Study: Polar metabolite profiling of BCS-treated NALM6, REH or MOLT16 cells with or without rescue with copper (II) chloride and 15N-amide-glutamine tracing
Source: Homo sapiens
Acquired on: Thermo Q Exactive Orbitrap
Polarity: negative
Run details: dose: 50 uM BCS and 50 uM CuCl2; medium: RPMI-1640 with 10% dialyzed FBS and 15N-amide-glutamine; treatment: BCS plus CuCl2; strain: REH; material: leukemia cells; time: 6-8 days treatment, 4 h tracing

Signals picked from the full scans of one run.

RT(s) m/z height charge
168 219.078 5.7e5 -
168 116.936 4.7e5 -
168 212.836 3.0e5 -
168 194.870 2.7e5 -
168 163.078 1.8e5 -
168 193.016 1.5e5 -
168 483.024 1.5e5 -
169 144.032 4.8e5 -
169 125.902 4.3e5 -
169 219.865 3.1e5 -
169 221.863 3.0e5 -
169 107.935 2.6e5 -
169 181.016 2.2e5 -
169 476.078 1.8e5 -
169 742.540 1.7e5 -
169 748.529 1.6e5 -
171 763.034 2.2e5 -
171 349.962 1.8e5 2
171 205.833 1.8e5 -
171 205.161 1.6e5 -
172 135.017 6.5e5 -
172 135.065 5.0e5 -
172 84.009 2.9e5 -
172 179.991 2.2e5 -
172 135.047 2.2e5 -
172 205.063 2.1e5 -
172 149.002 1.8e5 -
172 225.053 1.6e5 -
172 357.462 1.5e5 -
174 340.033 1.1e6 -
174 123.904 1.1e6 -
174 100.041 7.8e5 -
174 181.063 5.5e5 -
174 355.962 3.9e5 -
174 620.030 1.7e5 -
174 122.035 1.7e5 -
175 265.029 8.9e5 1
175 552.094 7.8e5 -
175 309.019 5.4e5 1
175 190.056 4.2e5 -
175 341.025 3.5e5 -
175 214.834 2.6e5 -
175 122.004 2.6e5 -
175 353.100 2.4e5 -
175 196.868 2.0e5 -
175 210.042 2.0e5 -
175 288.918 1.8e5 -
175 127.899 1.7e5 -
175 192.050 1.7e5 -
175 564.023 1.5e5 -
177 150.003 1.9e6 -
177 577.089 1.5e6 1
177 548.063 9.5e5 1
177 295.040 6.8e5 1
177 353.050 5.8e5 1
177 650.041 3.2e5 1
177 151.995 2.2e5 -
177 116.037 2.2e5 -
177 368.966 2.1e5 -
177 179.992 1.9e5 -
177 415.007 1.8e5 -
177 171.989 1.8e5 -
177 221.801 1.7e5 -
177 236.068 1.7e5 -
177 734.007 1.6e5 -
177 251.015 1.6e5 -
177 137.073 1.6e5 -
177 182.047 1.5e5 -
177 227.130 1.5e5 -
178 121.031 2.2e6 -
178 135.053 1.0e6 -
178 442.933 8.0e5 1
178 563.020 6.8e5 -
178 407.002 6.2e5 -
178 679.067 2.8e5 -
178 178.985 2.3e5 -
178 553.097 2.2e5 -
178 210.061 2.1e5 -
178 191.047 2.1e5 -
178 293.078 1.9e5 -
178 350.046 1.6e5 -
179 533.993 4.8e5 -
179 354.030 4.0e5 -
180 135.100 5.1e5 -
180 299.041 2.7e5 -
180 526.132 2.5e5 1
180 439.046 1.8e5 -
180 449.012 1.6e5 -
181 253.047 9.8e5 -
181 179.992 2.1e5 -
181 74.025 2.1e5 -
181 198.042 1.8e5 -
181 744.556 1.7e5 -
183 179.047 7.7e5 -
183 98.025 2.6e5 -
183 338.100 2.2e5 -
184 209.058 1.6e6 -
184 128.037 6.1e5 -
184 199.992 3.4e5 -
184 197.978 2.9e5 -
